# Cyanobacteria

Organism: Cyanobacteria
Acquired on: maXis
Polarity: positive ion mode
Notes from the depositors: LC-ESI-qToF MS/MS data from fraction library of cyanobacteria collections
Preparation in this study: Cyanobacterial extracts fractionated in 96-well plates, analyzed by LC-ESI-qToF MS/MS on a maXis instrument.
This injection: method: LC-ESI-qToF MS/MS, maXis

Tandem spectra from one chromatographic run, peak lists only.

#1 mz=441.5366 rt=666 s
#m/z|интенсивность
159.0354|5
173.1236|5
248.1390|4
293.3249|4
343.6627|6
371.3098|10
374.3188|5
411.3418|5
438.3965|5
438.6765|100
439.2795|5
439.3991|5
439.4555|5
439.6813|69

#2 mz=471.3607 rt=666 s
#m/z|интенсивность
116.0989|51
117.0970|32
131.0418|29
172.1841|83
173.1803|26
199.0385|26
201.0255|25
286.1478|43
306.0734|27
337.2688|30
466.0680|27
468.7197|33
469.4827|32
469.5653|100

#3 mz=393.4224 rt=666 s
#m/z|интенсивность
133.0379|38
150.1811|39
151.1825|41
159.0293|78
227.0361|100
227.2880|34
319.3100|41
326.1879|40
329.2643|39
345.8241|48
349.3112|44
391.2609|35
391.3808|32
391.4792|71

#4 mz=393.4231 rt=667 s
#m/z|интенсивность
136.1778|40
159.0378|72
172.1968|63
222.1608|49
223.2299|42
244.0480|52
323.1161|41
325.2013|44
391.3793|100
391.4266|53

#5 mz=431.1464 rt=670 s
#m/z|интенсивность
50.9547|5
148.1764|6
150.1985|4
159.0379|10
227.0519|100
227.1827|4
228.0600|7
289.2983|6
293.3412|4
295.0661|4
372.4002|4
415.4348|6
429.4809|5
429.5142|13

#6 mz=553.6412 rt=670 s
#m/z|интенсивность
122.1489|5
149.0910|5
266.0853|5
287.2744|6
325.3248|5
441.4116|11
497.5002|100
498.4997|42
499.5057|11
518.5898|6
550.8718|12
551.5991|21
551.8049|6
551.8788|31

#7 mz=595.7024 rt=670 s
#m/z|интенсивность
122.1588|10
159.0336|18
227.0535|18
297.2862|9
311.3748|15
441.4096|27
497.5034|100
498.5047|27
525.5215|12
531.5301|9
531.6677|12
553.5941|18
554.5876|17
595.7068|17

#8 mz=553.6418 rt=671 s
#m/z|интенсивность
136.1678|4
244.0470|6
279.3126|4
421.0697|5
431.0999|7
441.4083|9
497.4945|100
498.4941|33
499.4987|5
550.8674|22
551.5914|20
551.8658|19
552.0574|5
552.0860|6

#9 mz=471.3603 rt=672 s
#m/z|интенсивность
116.1018|66
129.0111|28
172.1906|35
173.1899|34
174.2074|25
227.0521|33
251.1548|29
266.0808|37
288.9586|25
299.3469|22
395.3434|22
397.3440|29
451.2373|26
469.5327|100

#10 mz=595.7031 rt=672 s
#m/z|интенсивность
227.0472|10
230.2184|10
257.0725|13
315.3208|13
326.2102|12
385.4005|11
431.0946|12
492.7628|16
497.4944|100
498.4978|18
499.4989|10
527.5310|15
553.5815|14
593.7380|20

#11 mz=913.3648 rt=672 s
#m/z|интенсивность
184.9798|10
227.0465|19
359.1583|9
363.0840|12
469.5317|10
491.7455|10
494.7767|100
495.7809|52
495.8922|7
503.5143|9
799.7716|7
848.2974|7
910.0428|19
911.0489|14

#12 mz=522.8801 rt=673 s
#m/z|интенсивность
276.2337|34
321.0086|46
370.0594|38
386.3546|36
395.4348|44
455.5168|94
485.4998|35
485.5832|39
503.5360|39
519.7993|39
520.0754|64
520.5578|39
520.6062|43
520.8058|100

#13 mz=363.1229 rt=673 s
#m/z|интенсивность
108.0167|12
134.0480|8
139.9803|9
159.0356|54
217.2148|10
227.0535|100
227.1058|9
239.0964|9
293.3005|8
293.3395|13
347.1140|11
361.2997|10
361.3405|11
361.3628|8

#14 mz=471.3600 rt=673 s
#m/z|интенсивность
116.1033|17
140.1405|12
172.1922|17
201.0549|10
266.0805|14
286.1639|10
311.3667|9
320.1428|8
337.2904|8
338.0171|11
430.4908|9
431.3665|9
469.0028|8
469.5409|100

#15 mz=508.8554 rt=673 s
#m/z|интенсивность
257.2183|32
311.3316|33
370.3657|35
371.3272|52
439.4384|50
441.4956|100
442.5191|63
464.7480|35
469.5424|65
470.5451|74
471.3138|44
471.4193|37
506.0576|39
506.4784|54

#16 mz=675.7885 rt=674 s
#m/z|интенсивность
201.0405|100
227.0507|69
266.0775|84
276.0749|56
337.0775|55
363.0928|60
389.0464|58
437.3843|58
441.5392|62
477.1440|62
635.7546|57
640.7256|57
642.2578|60
673.7848|69

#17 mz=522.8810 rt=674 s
#m/z|интенсивность
160.2044|41
184.9887|45
250.9972|40
253.0044|59
321.0182|34
356.0391|37
363.0914|35
389.0399|45
449.3690|45
455.5286|50
519.8049|96
520.6494|37
520.7749|37
520.8184|100

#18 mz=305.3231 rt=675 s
#m/z|интенсивность
55.0022|57
108.0150|46
149.0949|68
157.0415|47
167.0874|61
241.1491|54
302.2762|59
303.2538|50
303.3463|100

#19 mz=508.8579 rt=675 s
#m/z|интенсивность
218.1062|19
227.0598|18
288.1124|18
345.3258|20
417.4381|21
425.3332|21
439.5231|25
441.5059|48
442.5131|24
453.9958|19
463.4916|19
469.5535|100
471.3226|30
506.7246|18

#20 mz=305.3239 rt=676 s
#m/z|интенсивность
91.1076|100
127.8986|80
167.0548|76
236.2681|65
259.1213|82
303.2819|75
303.3324|87

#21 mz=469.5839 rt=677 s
#m/z|интенсивность
116.1053|45
132.0482|17
159.0441|18
172.2002|100
227.0602|24
266.0913|47
276.2948|19
288.1653|18
329.3286|41
466.5435|21
466.7053|31
466.7603|25
467.5547|18
467.7624|36

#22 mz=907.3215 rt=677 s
#m/z|интенсивность
203.0992|13
227.0609|96
295.1079|13
363.0978|19
431.1217|20
492.7009|15
494.8033|100
499.1440|16
567.1622|22
635.1838|13
703.2003|14
771.2308|20
903.9894|31
904.9996|34

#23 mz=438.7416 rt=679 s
#m/z|интенсивность
172.2001|92
216.2083|93
227.0592|67
232.1672|87
233.0929|65
261.2477|67
301.1180|80
301.3202|85
303.1340|68
329.8462|85
371.3398|100
375.3807|97
386.3593|88
436.3836|63

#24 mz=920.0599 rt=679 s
#m/z|интенсивность
159.0367|12
222.0822|10
227.0597|19
295.0894|9
363.1082|11
431.1247|9
494.8073|12
507.4985|11
593.5626|100
594.5692|36
635.5922|20
720.1981|11
788.2430|9
918.0262|13

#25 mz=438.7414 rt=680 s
#m/z|интенсивность
172.1952|49
183.1861|67
185.9816|59
233.0868|57
251.1102|50
266.0848|50
271.1006|51
301.1392|63
301.3222|100
303.1346|53
363.3949|62
371.3472|86
372.3532|51
436.9325|51

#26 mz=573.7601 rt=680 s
#m/z|интенсивность
217.1926|43
244.0652|61
249.2060|42
276.7953|49
301.1111|80
301.3275|100
371.3515|44
405.4826|64
408.3889|43
522.9186|49
527.3922|42
536.8345|45
571.5882|50
571.7490|64

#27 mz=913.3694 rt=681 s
#m/z|интенсивность
159.0386|7
164.1900|7
227.0600|14
360.0568|6
363.1011|9
491.7581|9
494.8063|100
495.8101|31
496.8060|10
535.5028|6
567.1841|7
593.5607|16
910.0931|8
911.0936|13

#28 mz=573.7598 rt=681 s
#m/z|интенсивность
147.1491|59
227.0630|59
253.2650|49
261.2602|59
266.0864|81
280.3253|54
437.1503|65
437.4021|81
507.3771|73
554.6472|51
565.6773|70
570.7195|69
570.7909|59
571.7552|100

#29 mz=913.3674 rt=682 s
#m/z|интенсивность
136.1733|7
228.0615|10
305.2478|8
363.1062|14
469.5545|10
494.8040|100
495.8101|28
496.8166|10
505.1918|7
575.5465|9
593.5632|19
895.9805|7
910.0854|14
911.0857|19

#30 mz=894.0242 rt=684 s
#m/z|интенсивность
159.0031|17
227.0064|35
256.1576|21
266.0278|36
270.1779|19
363.0154|17
426.3279|100
427.3332|18
438.4068|22
453.4677|17
455.4293|17
490.4246|60
492.4287|23
493.4302|28

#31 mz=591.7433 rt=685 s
#m/z|интенсивность
149.0874|10
227.0064|9
279.2595|78
280.2657|24
333.3192|12
455.4232|11
459.0651|10
517.5116|100
518.5137|37
525.4147|11
553.5534|10
588.6727|16
589.5435|10
589.6225|33

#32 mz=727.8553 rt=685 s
#m/z|интенсивность
149.1020|29
159.0063|31
227.0057|100
279.2667|39
297.0989|28
315.3276|29
338.2322|29
483.8659|29
500.5605|36
522.0245|30
535.3975|49
686.6020|53
725.5701|36
725.7372|47

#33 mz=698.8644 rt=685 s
#m/z|интенсивность
150.1632|31
159.0021|36
190.9104|19
202.1900|19
205.1358|21
227.0057|100
311.3706|61
312.3680|23
363.0076|24
431.0141|36
499.0154|20
567.0194|39
695.5161|22
696.8163|38

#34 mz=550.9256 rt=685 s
#m/z|интенсивность
122.1230|42
141.0881|43
142.9757|45
150.1632|43
151.1474|60
233.0369|43
272.0847|43
312.3632|44
481.3732|100
485.3815|42
530.5511|43
547.5623|64
548.4755|49
548.5706|52

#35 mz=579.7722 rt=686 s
#m/z|интенсивность
254.2807|42
301.2181|34
311.9286|88
379.9210|37
441.3045|36
444.9300|35
492.5538|37
536.5782|93
537.5744|53
541.4428|36
576.3824|38
577.4011|100
577.4689|37
577.5040|53

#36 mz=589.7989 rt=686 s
#m/z|интенсивность
163.0736|16
173.0739|14
261.1841|23
279.1909|85
309.2027|13
437.1130|13
460.9511|13
517.3873|100
517.4789|14
518.3887|34
525.2842|28
587.4452|16
587.5013|14
587.5545|14

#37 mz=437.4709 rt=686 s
#m/z|интенсивность
167.0344|85
216.9209|74
226.9498|69
232.9799|71
247.0524|68
270.3188|71
301.1680|98
303.1479|81
321.1389|71
357.1428|69
371.1709|100
372.1580|66
434.2892|71
435.1877|74

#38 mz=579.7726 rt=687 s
#m/z|интенсивность
226.9530|47
282.3126|54
362.9254|62
441.2942|40
447.9028|38
492.5600|37
494.5565|48
536.5756|100
537.5811|44
541.4307|44
576.8666|38
577.3832|50
577.3948|49
577.4143|80

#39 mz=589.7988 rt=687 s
#m/z|интенсивность
149.0558|100
150.0682|26
179.0818|21
261.1816|60
262.1835|29
277.1777|37
279.1916|40
280.1969|31
309.2025|21
321.1959|26
333.2436|21
517.3849|36
525.2922|28
571.4719|21

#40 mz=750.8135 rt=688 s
#m/z|интенсивность
132.9877|6
135.0059|7
158.9601|7
226.9474|8
512.2704|9
547.4501|6
693.3411|8
696.3492|6
709.3792|100
710.3871|48
711.3788|56
712.3800|11
713.3859|7
748.5139|6

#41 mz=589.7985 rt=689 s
#m/z|интенсивность
149.0540|73
184.8876|55
210.1213|66
235.0927|50
277.1730|62
278.1861|94
279.1890|68
292.1967|76
311.1530|51
321.2042|100
386.1886|53
571.4805|87
587.4475|74
587.5548|56

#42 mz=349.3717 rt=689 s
#m/z|интенсивность
146.9988|69
160.1327|81
182.1514|61
223.1355|63
265.9597|71
281.1705|59
282.9580|81
347.1246|63
347.1690|73
347.2550|73
347.3044|100

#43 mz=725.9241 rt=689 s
#m/z|интенсивность
137.1147|39
143.0648|38
205.0813|99
206.0847|70
226.9509|61
247.1335|42
269.1978|39
353.2040|44
471.3047|56
536.2761|45
685.4470|100
686.4407|49
687.4485|38
723.4758|43

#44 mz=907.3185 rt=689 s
#m/z|интенсивность
158.9623|21
226.9507|100
462.2048|19
463.2115|20
494.5646|37
522.2286|40
523.2335|32
550.2573|24
608.2707|34
609.2571|25
702.8669|20
903.5698|23
904.5629|29
905.5427|49

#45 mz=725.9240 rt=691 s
#m/z|интенсивность
149.0876|35
205.1349|39
206.1344|49
227.0064|61
316.2827|37
363.0214|35
387.2022|36
387.3001|33
431.0048|39
467.4078|35
497.4424|100
685.6038|98
686.6168|46
723.7153|38

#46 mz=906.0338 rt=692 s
#m/z|интенсивность
227.0616|100
363.1016|18
461.4312|19
462.4272|67
463.4277|20
494.4727|35
494.8080|23
521.4720|31
522.4783|46
550.5193|23
565.5146|20
608.5583|39
625.5623|29
904.0040|43

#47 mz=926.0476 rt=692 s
#m/z|интенсивность
227.0615|37
243.0405|13
431.1231|13
494.8053|84
495.8093|46
530.4438|14
544.4676|20
571.5086|100
572.5104|26
584.1574|19
630.5338|13
647.5582|22
720.2504|17
922.4541|20

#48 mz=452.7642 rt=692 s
#m/z|интенсивность
102.1419|81
195.1896|76
198.0749|100
286.1801|86
291.3096|62
315.3081|76
316.3018|76
385.3680|59
406.1884|60
436.6998|72
450.4630|65
450.5391|62

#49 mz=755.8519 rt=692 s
#m/z|интенсивность
135.1100|19
227.0598|10
248.2130|12
287.8218|7
372.4283|7
543.5201|20
545.5151|9
696.6776|11
710.7318|11
711.7244|100
712.7316|63
712.8069|9
713.7283|23
752.7891|13

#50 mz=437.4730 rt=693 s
#m/z|интенсивность
163.0355|47
184.9448|48
233.0347|47
263.2270|49
301.0384|49
301.1830|48
301.2577|61
304.0837|50
367.1587|45
369.3236|47
371.2557|100
435.2933|58
435.3356|53
435.4345|47

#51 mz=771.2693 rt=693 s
#m/z|интенсивность
159.0005|32
160.0111|14
195.1227|10
227.0046|100
315.2597|10
431.0144|23
469.4559|12
499.0260|28
555.0710|10
567.0189|12
606.0398|13
635.0366|26
703.0192|13
769.6884|12

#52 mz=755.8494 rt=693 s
#m/z|интенсивность
159.0052|6
227.0054|8
248.1478|7
332.3003|5
544.3926|7
655.4944|6
695.5221|9
710.5546|15
711.5522|100
712.5542|57
713.5588|20
713.6506|6
714.5541|5
753.7994|7

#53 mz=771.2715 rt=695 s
#m/z|интенсивность
137.1705|14
159.0004|53
227.0051|100
272.2047|14
295.0097|12
363.0161|35
431.0160|18
499.0215|41
545.5383|11
567.0212|14
568.0199|15
635.0215|11
699.6586|11
768.6829|11

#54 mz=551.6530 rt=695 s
#m/z|интенсивность
211.1732|56
215.1413|58
229.0194|52
271.0439|53
284.0369|58
410.3376|53
481.3778|88
482.3895|53
483.4623|65
485.5323|54
497.4199|54
508.6659|100
548.9921|57
549.5513|52

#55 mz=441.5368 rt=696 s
#m/z|интенсивность
159.0107|65
185.1637|62
228.0181|69
303.0362|54
305.1944|51
309.2539|55
311.3709|76
315.2167|55
357.2258|55
371.2494|62
372.2621|57
436.2354|53
439.3441|100
439.4620|59

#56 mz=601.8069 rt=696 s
#m/z|интенсивность
159.0004|50
225.1638|25
227.0027|52
279.2599|100
280.2604|28
295.0196|26
305.2500|34
317.1910|30
363.0092|34
462.3002|25
470.0415|35
547.8278|29
583.6585|25
599.6233|45

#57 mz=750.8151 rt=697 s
#m/z|интенсивность
693.5170|7
694.5255|3
695.5193|3
709.5526|100
710.5575|43
711.5539|48
712.5562|19
713.5563|4

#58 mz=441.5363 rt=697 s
#m/z|интенсивность
90.9987|88
116.0800|90
135.0353|78
167.1875|86
199.1286|74
217.1546|100
269.1840|96
317.0180|90
371.2419|80
375.1317|88
383.2682|80
396.4642|78
401.0732|94
424.5014|82

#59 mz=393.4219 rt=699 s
#m/z|интенсивность
132.1469|55
149.1208|71
150.0993|64
159.0376|71
172.1924|55
279.1742|62
331.3514|45
359.4152|52
368.3126|48
374.2905|48
391.1579|47
391.2760|56
391.3900|100
391.4650|49

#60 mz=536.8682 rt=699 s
#m/z|интенсивность
146.0819|67
227.0641|97
249.2500|68
291.9552|69
319.0931|100
385.3753|65
474.0220|79
479.7625|65
507.5300|69
521.8181|72
534.5915|85
534.6439|64
534.8110|64
535.0977|69

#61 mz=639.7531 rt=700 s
#m/z|интенсивность
158.1521|66
159.0067|60
191.1994|61
242.9916|66
283.3330|100
284.3411|58
319.3403|64
328.3237|71
336.3507|73
357.3293|64
584.7390|64
636.6613|70
637.4526|62
637.5390|83

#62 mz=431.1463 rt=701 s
#m/z|интенсивность
141.1305|3
149.0630|4
159.0020|11
178.1544|3
179.1517|4
227.0058|100
228.0079|4
229.0094|8
293.2812|3
295.0035|4
311.3697|5
428.4218|3
429.3812|9
429.4236|13

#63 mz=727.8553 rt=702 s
#m/z|интенсивность
164.1733|34
185.1778|29
227.0047|46
284.3365|29
285.1529|100
288.2283|29
319.0160|29
325.1471|38
371.1234|31
385.3632|32
685.5997|44
686.5976|43
698.6586|40
725.6486|51

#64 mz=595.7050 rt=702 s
#m/z|интенсивность
122.1272|50
200.1494|45
227.0085|100
266.0385|44
357.2381|44
363.0195|73
392.0083|51
456.9524|73
460.3230|45
492.6526|67
510.4148|52
525.4086|63
593.4337|42
593.5428|72

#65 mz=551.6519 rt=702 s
#m/z|интенсивность
150.1703|36
226.9984|43
255.2918|39
257.2124|38
266.0205|43
315.2989|39
324.2723|38
359.4076|47
431.4872|37
465.2111|37
472.4012|43
481.3784|57
508.6676|100
548.7286|38

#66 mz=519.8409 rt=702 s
#m/z|интенсивность
122.1316|41
173.1180|37
181.9993|35
216.9760|35
227.0095|36
249.1867|40
266.0141|35
375.3132|38
381.3951|64
398.2415|36
441.4065|49
455.4127|36
485.9202|40
517.4968|100

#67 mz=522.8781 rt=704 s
#m/z|интенсивность
107.9724|41
150.1318|41
184.8898|56
226.9918|39
243.9446|44
254.2874|43
270.3154|63
271.3140|61
455.3556|57
461.2801|40
464.5350|45
520.5602|100
520.6312|50
521.2529|40

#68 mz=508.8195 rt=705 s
#m/z|интенсивность
143.1101|50
180.1887|62
256.2622|71
257.2655|58
270.3122|77
373.2191|51
406.2572|47
422.2304|65
441.3065|100
460.2082|70
471.1061|51
505.5503|65
506.2644|53
507.2070|55

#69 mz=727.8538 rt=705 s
#m/z|интенсивность
190.1421|27
200.9521|30
265.9619|32
285.0851|48
399.2780|30
420.2925|29
430.9140|34
445.9755|37
589.6491|34
685.4373|76
686.4401|100
687.4539|30
698.9674|33
707.6730|28

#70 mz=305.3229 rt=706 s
#m/z|интенсивность
149.0235|51
172.0885|59
303.1053|100
303.1882|70

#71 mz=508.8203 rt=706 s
#m/z|интенсивность
144.0779|63
207.2016|62
225.2208|69
256.2630|96
284.2995|100
285.2941|67
295.2161|63
441.2935|90
442.2691|68
470.3484|68
471.1073|73
474.8203|76
505.5424|71
506.5449|88

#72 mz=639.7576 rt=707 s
#m/z|интенсивность
122.0935|23
170.1029|23
226.9495|22
279.1891|42
280.1924|34
283.2667|37
315.1910|69
381.3022|38
434.1937|23
571.4301|99
572.4391|63
573.4830|100
574.4896|23
637.5027|94

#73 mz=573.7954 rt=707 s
#m/z|интенсивность
130.1582|6
158.9655|7
197.9737|6
207.1414|6
292.0796|6
299.2187|6
315.1917|35
383.0674|6
507.2853|6
530.4090|7
530.5285|16
571.0489|7
571.2438|7
571.4304|100

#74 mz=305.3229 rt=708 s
#m/z|интенсивность
91.0528|41
212.2411|100
238.9520|40
264.1234|48
303.1064|38
303.1406|82
303.1772|48
303.2621|48

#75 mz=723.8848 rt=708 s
#m/z|интенсивность
226.9484|10
357.2349|9
419.2794|23
420.2845|13
499.2428|100
500.2474|21
611.3702|55
612.3688|18
613.3627|9
613.4055|9
685.4420|22
686.4476|8
701.3782|7
721.5062|16

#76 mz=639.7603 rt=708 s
#m/z|интенсивность
122.0943|18
226.9468|29
265.9679|21
279.1933|64
283.2632|18
315.1890|30
382.2965|25
498.8918|18
569.3344|23
571.4366|50
572.4346|18
573.4844|41
637.3934|28
637.5001|100

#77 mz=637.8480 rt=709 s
#m/z|интенсивность
122.0934|30
158.9603|41
226.9503|88
265.9557|40
279.1897|59
282.3144|32
311.2933|42
362.9266|100
381.2968|93
430.9185|81
431.9261|33
571.4312|44
573.4849|81
634.4839|36

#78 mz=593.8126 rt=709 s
#m/z|интенсивность
254.2869|53
282.3008|46
315.1926|100
323.3136|48
329.1131|41
331.1735|44
389.8607|40
415.9378|41
492.5514|43
525.2842|44
526.2878|55
590.1078|48
590.4477|58
591.4072|65

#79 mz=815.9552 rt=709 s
#m/z|интенсивность
133.1026|45
221.0453|41
226.9504|100
227.9519|50
230.1680|45
270.9814|49
272.1994|49
336.1777|40
362.9295|47
430.9041|53
476.3734|38
494.5665|46
527.4075|50
745.4271|60

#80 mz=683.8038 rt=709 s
#m/z|интенсивность
149.0416|94
150.1305|58
178.0691|61
226.9595|61
235.1324|55
376.2425|76
429.0913|68
430.9214|67
498.9050|69
568.3575|100
617.5613|57
640.5483|78
651.3943|64
680.4556|98

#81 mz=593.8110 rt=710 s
#m/z|интенсивность
50.0393|35
136.1473|38
173.1181|57
177.1410|34
184.9284|57
227.0060|58
266.0278|41
315.2699|100
339.3847|39
354.9995|39
388.9682|37
525.4111|41
529.0792|35
591.6852|39

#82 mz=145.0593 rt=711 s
#m/z|интенсивность
77.8860|6
103.9793|47
105.9778|29
120.0034|6
121.9942|54
122.1006|7
122.9949|7
123.9937|33
131.9925|100
132.9990|7
133.9910|39
134.0136|4
134.1234|4
134.9866|6

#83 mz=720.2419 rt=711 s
#m/z|интенсивность
147.0170|14
151.1738|15
227.0046|43
363.0113|19
408.3860|16
448.0117|27
499.0597|17
499.3642|100
516.0099|38
611.5186|75
612.5243|16
717.6363|20
717.7317|14
718.7211|19

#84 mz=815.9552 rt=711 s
#m/z|интенсивность
150.1608|100
159.0008|47
159.0309|45
227.0083|56
247.9784|38
363.0144|53
431.0206|40
559.4999|40
609.6400|42
609.9593|38
729.1854|36
758.4658|35
812.7584|46
813.8878|37

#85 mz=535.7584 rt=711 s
#m/z|интенсивность
159.0008|52
210.1573|28
243.9989|28
266.0251|70
363.0064|34
394.9721|26
462.3911|25
492.6747|40
532.4817|60
532.6682|38
532.9892|42
533.4909|49
533.5797|100
533.6697|34

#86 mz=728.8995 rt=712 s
#m/z|интенсивность
108.1140|49
227.0065|100
271.0513|43
388.9380|42
431.0311|61
437.8877|45
471.4802|42
686.6063|68
725.6754|84
725.7261|59
725.7444|65
726.1718|45
726.6342|56
726.6967|79

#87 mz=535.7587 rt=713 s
#m/z|интенсивность
158.9630|41
226.9475|77
265.9630|100
266.9659|64
333.2298|31
482.5317|45
492.5461|31
494.5324|32
532.5311|72
532.8481|55
532.8956|31
533.3590|47
533.4583|45
533.5455|39

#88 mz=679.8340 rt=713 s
#m/z|интенсивность
158.9663|13
226.9491|32
306.1969|14
362.9288|17
375.2478|86
406.9460|13
455.2175|100
456.2194|48
567.3412|38
613.3392|22
641.4399|14
677.4108|14
677.4872|40
677.9434|14

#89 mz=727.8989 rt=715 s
#m/z|интенсивность
119.0810|59
120.0865|100
129.9886|52
226.9515|64
270.9745|59
321.8594|68
430.9015|66
447.9902|49
548.4011|51
612.3753|62
685.4335|94
686.4371|72
724.4959|86
725.5032|63

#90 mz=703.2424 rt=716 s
#m/z|интенсивность
158.9624|40
209.1277|16
226.9516|100
263.1706|16
294.9330|20
362.9251|29
430.9127|93
498.9036|34
551.3310|17
566.8943|28
657.4893|32
699.9962|19
700.5673|18
701.6579|18

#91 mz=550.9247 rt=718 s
#m/z|интенсивность
186.0928|14
265.9599|26
370.1037|15
379.9162|18
383.2039|19
415.1676|14
481.2619|32
492.5458|20
503.2334|15
508.5445|100
509.5464|33
513.4205|16
547.5433|22
548.3733|24
